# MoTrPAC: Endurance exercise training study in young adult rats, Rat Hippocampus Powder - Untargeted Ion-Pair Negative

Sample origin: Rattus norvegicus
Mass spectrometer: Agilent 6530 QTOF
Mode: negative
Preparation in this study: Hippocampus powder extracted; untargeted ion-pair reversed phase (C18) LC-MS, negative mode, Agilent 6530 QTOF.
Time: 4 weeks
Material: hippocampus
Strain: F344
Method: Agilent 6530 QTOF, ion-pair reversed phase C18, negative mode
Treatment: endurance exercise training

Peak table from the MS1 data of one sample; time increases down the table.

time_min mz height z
6.52 328.938 1.2e3 -
6.54 419.048 1.9e3 -
6.54 425.065 1.1e3 -
6.57 549.062 2.9e3 1
6.57 489.042 2.5e3 -
6.57 406.318 1.5e3 -
6.57 823.045 1.1e3 -
6.57 543.093 9.5e2 -
6.59 579.073 2.0e3 1
6.59 371.036 1.4e3 -
6.60 358.948 2.1e3 -
6.60 483.051 1.8e3 -
6.60 639.010 1.4e3 -
6.60 426.994 1.1e3 -
6.60 660.995 1.1e3 -
6.60 135.030 9.4e2 -
6.62 89.025 3.7e3 -
6.62 541.036 2.2e3 -
6.62 130.945 1.2e3 -
6.62 499.014 1.2e3 -
6.62 283.066 1.1e3 -
6.62 571.041 1.1e3 -
6.62 758.968 1.1e3 -
6.62 191.021 1.1e3 -
6.62 609.003 1.0e3 -
6.62 201.038 1.0e3 -
6.67 550.994 1.8e3 -
6.67 461.048 1.6e3 -
6.67 982.020 1.4e3 -
6.67 932.973 1.3e3 -
6.67 1026.995 1.2e3 -
6.67 1052.940 1.1e3 -
6.67 641.005 1.0e3 -
6.67 864.948 1.0e3 -
6.69 713.047 2.3e3 -
6.69 491.054 2.1e3 -
6.69 744.989 2.1e3 -
6.69 907.043 1.9e3 -
6.69 841.009 1.8e3 -
6.69 655.042 1.4e3 -
6.69 813.012 1.3e3 -
6.69 401.027 1.2e3 -
6.69 776.934 1.1e3 -
6.70 453.019 3.4e3 -
6.70 1013.023 2.5e3 1
6.70 647.014 2.4e3 -
6.70 917.004 2.1e3 -
6.70 1104.986 2.0e3 1
6.70 1079.057 2.0e3 -
6.70 1007.009 1.8e3 -
6.70 938.984 1.7e3 -
6.70 834.995 1.4e3 -
6.70 471.001 1.4e3 -
6.70 1126.963 1.2e3 1
6.70 595.023 1.2e3 -
6.70 455.084 1.1e3 -
6.70 1095.019 1.1e3 -
6.70 1028.987 9.9e2 -
6.70 1073.036 9.8e2 -
6.70 885.062 9.7e2 -
6.72 1112.986 4.1e3 1
6.72 918.992 3.9e3 1
6.72 634.993 3.9e3 -
6.72 724.997 3.3e3 -
6.72 844.957 2.6e3 -
6.72 1110.998 2.4e3 -
6.72 1179.017 2.3e3 -
6.72 1194.997 2.0e3 1
6.72 985.026 1.7e3 -
6.72 1051.948 1.7e3 -
6.72 300.049 1.6e3 -
6.72 1130.957 1.4e3 -
6.72 398.940 1.4e3 -
6.72 994.989 1.4e3 -
6.72 666.058 1.3e3 -
6.72 948.950 1.3e3 -
6.72 958.949 1.2e3 -
6.72 723.011 1.2e3 -
6.72 764.949 1.2e3 -
6.72 1163.051 1.1e3 -
6.72 1120.962 1.1e3 -
6.72 1142.953 1.1e3 -
6.72 1114.953 1.0e3 -
6.72 664.995 1.0e3 -
6.72 478.948 9.9e2 -
6.74 472.064 3.9e3 -
6.74 1091.004 3.9e3 1
6.74 897.009 3.9e3 1
6.74 78.960 3.6e3 -
6.74 1016.968 3.5e3 -
6.74 1185.036 3.4e3 1
6.74 752.994 3.0e3 1
6.74 822.971 2.6e3 -
6.74 1075.038 2.5e3 -
6.74 440.993 2.2e3 -
6.74 1000.999 2.0e3 -
6.74 866.937 1.7e3 -
6.74 1069.021 1.5e3 -
6.74 570.954 1.5e3 -
6.74 672.944 1.5e3 -
6.74 942.936 1.4e3 -
6.74 1188.984 1.4e3 -
6.74 742.969 1.3e3 -
6.74 1108.980 1.3e3 -
6.74 754.955 1.3e3 -
6.74 1034.998 1.3e3 -
6.74 492.983 1.2e3 -
6.74 768.959 1.0e3 -
6.75 746.980 3.5e3 -
6.75 940.976 2.6e3 1
6.75 477.015 1.8e3 -
6.75 1134.970 1.5e3 -
6.75 650.961 1.4e3 -
6.75 534.184 1.4e3 -
6.75 408.965 1.2e3 -
6.75 1046.947 9.7e2 -
6.75 939.995 9.5e2 -
6.75 936.967 9.5e2 -
6.77 552.984 4.0e3 -
6.77 850.970 3.4e3 -
6.77 1038.951 2.7e3 -
6.77 1119.000 2.6e3 1
6.77 386.986 2.4e3 -
6.77 946.989 2.2e3 -
6.77 872.952 1.5e3 -
6.77 1060.932 1.3e3 -
6.77 1037.934 1.2e3 -
6.77 694.925 1.1e3 -
6.79 656.975 4.2e3 -
6.79 389.097 3.1e3 -
6.79 1136.929 1.9e3 -
6.79 484.959 1.9e3 -
6.79 574.967 1.7e3 -
6.79 678.958 1.3e3 -
6.79 59.015 1.2e3 -
6.79 1023.991 1.2e3 -
6.79 1066.956 1.2e3 -
6.79 482.101 1.2e3 -
6.79 485.015 1.1e3 -
6.82 1023.133 4.2e3 -
6.82 688.053 3.9e3 -
6.82 770.063 3.8e3 1
6.82 1195.147 3.5e3 1
6.82 1038.094 3.5e3 1
6.82 792.043 3.4e3 -
6.82 964.057 3.4e3 -
6.82 760.103 3.2e3 -
6.82 921.099 2.3e3 -
6.82 1061.083 1.8e3 -
6.82 620.032 1.5e3 -
6.82 1037.090 1.2e3 -
6.82 885.054 1.1e3 -
6.82 635.998 9.3e2 -
6.84 516.039 4.3e3 1
6.84 995.136 4.2e3 1
6.84 1099.129 3.7e3 1
6.84 1170.162 3.0e3 -
6.84 841.094 2.9e3 1
6.84 1121.109 2.7e3 -
6.84 895.172 2.5e3 1
6.84 588.089 2.1e3 -
6.84 943.082 1.9e3 -
6.84 350.040 1.8e3 -
6.84 691.063 1.8e3 -
6.84 1084.167 1.8e3 -
6.84 949.097 1.7e3 -
6.84 863.075 1.7e3 -
6.84 580.121 1.6e3 -
6.84 410.061 1.5e3 -
6.84 1168.155 1.2e3 -
6.84 614.016 1.1e3 -
6.84 1122.225 1.1e3 -
6.85 1130.205 3.4e3 1
6.85 749.086 3.2e3 -
6.85 1172.160 2.2e3 -
6.85 1182.770 2.1e3 -
6.85 999.147 2.1e3 -
6.85 1189.757 2.0e3 2
6.85 1192.144 1.9e3 -
6.85 1092.254 1.8e3 -
6.85 1148.176 1.6e3 -
6.85 325.992 1.6e3 -
6.85 324.087 1.6e3 -
6.85 853.080 1.2e3 -
6.85 1178.765 1.1e3 -
6.85 1020.123 1.0e3 -
6.87 1114.238 3.8e3 1
6.87 1040.201 3.7e3 1
6.87 1159.792 3.6e3 2
6.87 986.189 3.3e3 1
6.87 1170.782 2.9e3 2
6.87 1122.769 2.4e3 1
6.87 288.066 1.9e3 -
6.87 254.078 1.5e3 -
6.87 1183.262 1.5e3 -
6.87 1056.172 1.5e3 -
6.87 739.040 1.4e3 -
6.87 767.060 1.3e3 -
6.87 1103.249 1.3e3 2
6.87 160.007 1.3e3 -
6.87 1194.135 1.2e3 -
6.89 1000.143 3.4e3 -
6.89 143.046 2.4e3 -
6.89 1073.783 2.3e3 2
6.89 1133.764 2.2e3 2
6.89 1084.776 2.1e3 1
6.89 128.036 2.0e3 -
6.89 741.040 1.9e3 -
6.89 920.243 1.8e3 -
6.89 534.011 1.6e3 -
6.89 738.040 1.4e3 -
6.89 1172.778 1.3e3 -
6.89 609.133 1.3e3 -
6.89 1163.221 1.2e3 -
6.89 1096.766 1.2e3 -
6.89 1055.232 9.9e2 -
6.90 476.076 3.9e3 1
6.90 1037.198 2.9e3 1
6.90 666.073 1.7e3 -
6.90 495.084 1.7e3 -
6.90 628.031 1.6e3 -
6.90 621.148 1.6e3 -
6.90 935.112 1.5e3 -
6.90 330.059 1.3e3 -
6.90 1124.268 1.2e3 -
6.90 695.088 1.0e3 -
6.92 747.134 3.9e3 1
6.92 612.064 3.4e3 1
6.92 129.020 2.1e3 -
6.92 1188.187 2.0e3 1
6.92 1059.178 1.7e3 -
6.92 957.094 1.6e3 -
6.92 1140.771 1.6e3 2
6.92 667.080 1.5e3 -
6.92 228.100 1.3e3 -
6.94 1098.180 3.9e3 -
6.94 552.043 3.4e3 1
6.94 1070.184 1.8e3 -
6.94 936.196 1.7e3 -
6.94 473.988 1.6e3 -
6.94 1054.217 1.5e3 -
6.94 740.035 1.5e3 -
6.94 963.111 1.5e3 -
6.94 1197.158 1.2e3 -
6.94 667.129 1.1e3 -
6.94 861.079 1.1e3 -
6.94 805.051 9.7e2 -
6.95 755.101 3.8e3 1
6.95 1092.164 2.8e3 1
6.95 730.111 2.6e3 -
6.95 634.047 2.0e3 -
6.95 629.114 1.7e3 -
6.95 803.055 1.6e3 -
6.95 1100.171 1.4e3 -
6.95 1113.062 1.2e3 -
6.95 752.087 1.2e3 -
6.95 361.998 1.1e3 -
6.95 665.987 1.1e3 -
6.97 867.092 4.4e3 1
6.97 903.091 4.3e3 1
6.97 897.075 4.3e3 1
6.97 568.008 3.7e3 -
6.97 1031.989 3.4e3 1
6.97 785.083 3.3e3 -
6.97 448.112 2.7e3 -
6.97 753.181 2.0e3 -
6.97 617.182 2.0e3 -
6.97 1114.153 1.9e3 -
6.97 746.040 1.9e3 -
6.97 875.089 1.9e3 -
6.97 1075.108 1.7e3 -
6.97 791.098 1.7e3 1
6.97 1132.124 1.5e3 1
6.97 701.987 1.5e3 -
6.97 919.057 1.3e3 -
6.97 1143.039 1.1e3 -
6.97 611.144 1.1e3 -
6.97 596.900 1.0e3 -
6.97 607.967 1.0e3 -
6.97 475.984 9.9e2 -
6.99 446.097 4.1e3 -
6.99 456.017 3.3e3 -
6.99 538.026 2.8e3 -
6.99 210.910 2.8e3 -
6.99 178.885 2.6e3 -
6.99 1001.069 2.5e3 1
6.99 819.996 2.4e3 -
6.99 672.002 2.2e3 -
6.99 883.085 2.1e3 -
6.99 865.161 2.0e3 -
6.99 680.000 1.9e3 -
6.99 813.975 1.8e3 -
6.99 222.977 1.8e3 -
6.99 995.052 1.8e3 -
6.99 1031.049 1.7e3 -
6.99 805.141 1.5e3 -
6.99 979.083 1.5e3 -
6.99 937.032 1.4e3 -
6.99 1149.063 1.4e3 -
6.99 1037.068 1.4e3 -
6.99 1129.023 1.4e3 -
6.99 1009.064 1.3e3 -
6.99 316.099 1.3e3 -
6.99 1091.071 1.3e3 -
6.99 1135.043 1.2e3 -
6.99 807.062 1.2e3 -
6.99 799.960 1.1e3 -
6.99 947.951 1.1e3 -
6.99 657.987 1.1e3 -
6.99 1053.029 1.0e3 -
6.99 304.981 1.0e3 -
6.99 938.024 1.0e3 -
6.99 650.018 1.0e3 -
7.00 110.986 3.4e3 -
7.00 1015.087 3.0e3 -
7.00 708.003 2.4e3 -
7.00 589.992 2.4e3 -
7.00 889.075 1.8e3 -
7.00 1051.948 1.8e3 -
7.00 560.012 1.7e3 -
7.00 596.010 1.6e3 -
7.00 835.958 1.5e3 -
7.00 484.913 1.4e3 -
7.00 933.936 1.4e3 -
7.00 1023.047 1.2e3 -
7.00 1151.008 1.1e3 -
7.00 410.061 1.1e3 -
7.00 841.979 9.5e2 -
7.02 558.078 4.2e3 1
7.02 692.055 1.3e3 -
7.02 805.983 1.3e3 -
7.02 498.056 1.3e3 -
7.02 506.892 1.2e3 -
7.02 512.911 1.2e3 -
7.02 731.116 1.2e3 -
7.02 969.935 1.0e3 -
7.02 957.963 9.8e2 -
7.02 1073.937 9.8e2 -
7.04 244.960 2.5e3 -
7.04 550.111 2.4e3 -
7.04 378.935 2.0e3 -
7.04 496.959 1.8e3 -
7.04 356.951 1.7e3 -
7.04 490.933 1.7e3 -
7.04 805.977 1.3e3 -
7.04 572.095 1.2e3 -
7.04 341.005 1.2e3 -
7.04 723.964 1.1e3 -
7.04 416.972 1.1e3 -
7.05 624.911 1.1e3 -
7.05 423.029 1.0e3 -
7.07 982.012 1.1e3 -
7.09 362.987 1.5e3 -
7.10 372.959 1.1e3 -
7.10 243.028 1.0e3 -
7.12 672.262 1.6e3 1
7.12 454.961 1.2e3 -
7.12 630.933 9.3e2 -
7.14 347.103 3.5e3 -
7.14 328.937 2.4e3 1
7.14 914.101 2.0e3 1
7.14 930.060 1.5e3 -
7.14 991.168 1.4e3 -
7.14 1032.193 1.1e3 -
7.14 976.050 1.0e3 -
7.15 1010.213 2.6e3 1
7.15 894.050 2.2e3 -
7.15 818.058 2.0e3 -
7.15 652.046 1.9e3 -
7.15 812.045 1.6e3 -
7.15 300.050 1.6e3 -
7.15 1086.136 1.5e3 1
7.15 928.119 1.4e3 -
7.15 459.030 1.4e3 -
7.15 908.072 1.1e3 -
7.15 319.042 9.6e2 -
7.15 1138.620 9.5e2 -
7.17 963.158 3.8e3 1
7.17 601.079 2.9e3 2
7.17 468.130 2.5e3 1
7.17 864.125 1.3e3 -
7.17 1131.235 9.3e2 -
7.18 982.151 2.5e3 1
7.18 612.570 9.4e2 -
7.20 638.025 3.9e3 1
7.20 612.070 2.7e3 -
7.20 1012.630 2.6e3 2
7.20 809.154 2.1e3 -
7.20 856.101 1.7e3 -
7.20 951.608 1.4e3 -
7.20 832.102 1.3e3 -
7.20 880.033 1.3e3 1
7.20 657.991 9.6e2 -
7.22 576.031 3.7e3 1
7.22 1015.640 3.3e3 2
7.22 820.090 1.8e3 -
7.22 408.014 1.2e3 -
7.22 815.141 1.2e3 -
7.22 655.996 1.1e3 -
7.22 962.595 9.3e2 -
